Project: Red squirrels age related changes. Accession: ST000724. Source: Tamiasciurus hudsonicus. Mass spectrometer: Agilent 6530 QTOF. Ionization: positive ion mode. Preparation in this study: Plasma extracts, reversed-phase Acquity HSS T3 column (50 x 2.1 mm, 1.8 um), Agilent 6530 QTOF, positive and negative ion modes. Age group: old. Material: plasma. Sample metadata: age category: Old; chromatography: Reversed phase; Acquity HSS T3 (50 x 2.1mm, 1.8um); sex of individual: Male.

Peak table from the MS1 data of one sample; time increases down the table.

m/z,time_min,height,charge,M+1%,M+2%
128.105,8.08,4.4e3,-,-,-
269.091,8.10,1.7e4,1,15,-
327.109,8.11,3.5e3,-,-,-
267.156,8.12,6.6e3,-,-,-
501.174,8.12,4.7e3,1,19,14
194.117,8.12,3.2e3,-,-,-
195.113,8.15,5.0e3,-,-,-
158.999,8.18,3.6e3,-,-,-
390.250,8.20,7.8e3,1,31,-
227.127,8.20,4.0e3,1,19,-
187.132,8.22,3.0e3,-,-,-
253.099,8.30,4.4e3,-,-,-
269.169,8.32,3.2e3,-,-,-
327.108,8.34,4.8e3,-,-,-
283.119,8.34,4.4e3,-,-,-
185.115,8.35,8.2e3,1,13,-
344.208,8.37,1.8e4,1,23,-
225.111,8.37,7.2e3,-,-,-
257.135,8.39,3.1e3,-,-,-
226.108,8.40,3.4e3,-,-,-
209.116,8.44,6.3e3,-,-,-
175.097,8.45,8.7e3,1,13,-
171.102,8.45,4.9e3,1,18,-
213.042,8.46,5.0e3,-,-,-
83.086,8.46,4.5e3,1,11,-
111.081,8.46,3.9e3,1,10,-
127.539,8.46,3.7e3,-,-,-
239.096,8.46,3.4e3,-,-,-
239.093,8.47,3.3e3,-,-,-
267.156,8.47,8.2e3,1,20,-
190.050,8.50,1.7e4,1,13,4
287.114,8.50,4.1e3,-,-,-
181.085,8.51,3.7e3,1,16,-
269.172,8.52,7.0e3,-,-,-
167.142,8.52,3.1e3,-,-,-
327.107,8.53,4.0e3,-,-,-
185.116,8.53,3.2e3,-,-,-
225.111,8.54,3.2e3,-,-,-
176.071,8.58,1.2e4,-,-,-
198.054,8.60,3.5e3,-,-,-
355.174,8.61,6.0e3,1,21,-
177.071,8.61,3.1e3,-,-,-
773.234,8.62,3.1e3,1,52,-
183.072,8.62,4.8e3,-,-,-
182.565,8.63,1.9e4,1,5,-
213.566,8.64,3.6e3,-,-,-
367.134,8.65,3.6e3,-,-,-
280.159,8.65,3.5e3,-,-,-
539.193,8.66,1.8e4,2,70,-
271.084,8.66,9.3e3,-,-,-
297.149,8.66,8.6e3,1,22,-
385.108,8.66,8.5e3,1,25,-
301.145,8.66,8.2e3,-,-,-
347.150,8.66,6.9e3,1,28,8
675.279,8.66,4.6e3,1,54,-
221.133,8.66,4.5e3,1,21,-
407.181,8.66,3.1e3,-,-,-
366.127,8.67,1.7e4,2,45,-
299.165,8.67,1.2e4,1,27,-
313.144,8.67,1.0e4,-,-,-
237.129,8.67,5.6e3,-,-,-
747.211,8.67,4.6e3,1,51,29
737.257,8.67,4.4e3,1,54,32
352.180,8.67,3.6e3,-,-,-
720.252,8.67,3.4e3,2,67,-
386.636,8.67,7.4e3,2,75,-
885.331,8.67,5.9e3,2,112,-
199.096,8.67,4.1e3,-,-,-
212.085,8.68,4.7e3,-,-,-
483.125,8.68,3.1e3,1,30,-
234.079,8.69,9.3e3,-,-,-
447.076,8.69,3.7e3,-,-,-
203.080,8.70,4.8e3,-,-,-
431.104,8.70,4.8e3,-,-,-
773.227,8.70,3.1e3,-,-,-
427.091,8.71,6.0e3,-,-,-
183.069,8.71,5.1e3,-,-,-
247.154,8.73,8.9e3,1,13,-
229.144,8.73,3.8e3,-,-,-
225.110,8.74,1.4e4,1,13,-
574.205,8.74,3.7e3,1,44,-
139.111,8.75,3.1e3,-,-,-
228.064,8.76,1.4e4,-,-,-
131.049,8.76,1.0e4,-,-,-
206.081,8.77,1.3e4,-,-,-
223.095,8.77,1.1e4,-,-,-
201.112,8.77,3.9e3,-,-,-
183.099,8.78,5.1e3,-,-,-
185.116,8.80,4.1e3,-,-,-
313.113,8.82,3.5e3,-,-,-
231.101,8.83,3.0e3,-,-,-
429.117,8.84,4.3e3,1,21,-
415.254,8.86,5.5e3,1,24,-
437.236,8.87,1.8e4,1,22,6
432.280,8.87,7.8e3,1,22,-
241.105,8.88,5.3e3,1,14,-
238.108,8.91,4.0e3,-,-,-
225.112,8.93,4.7e3,1,23,-
993.700,8.99,7.5e3,-,-,-
828.082,9.00,2.0e4,3,81,-
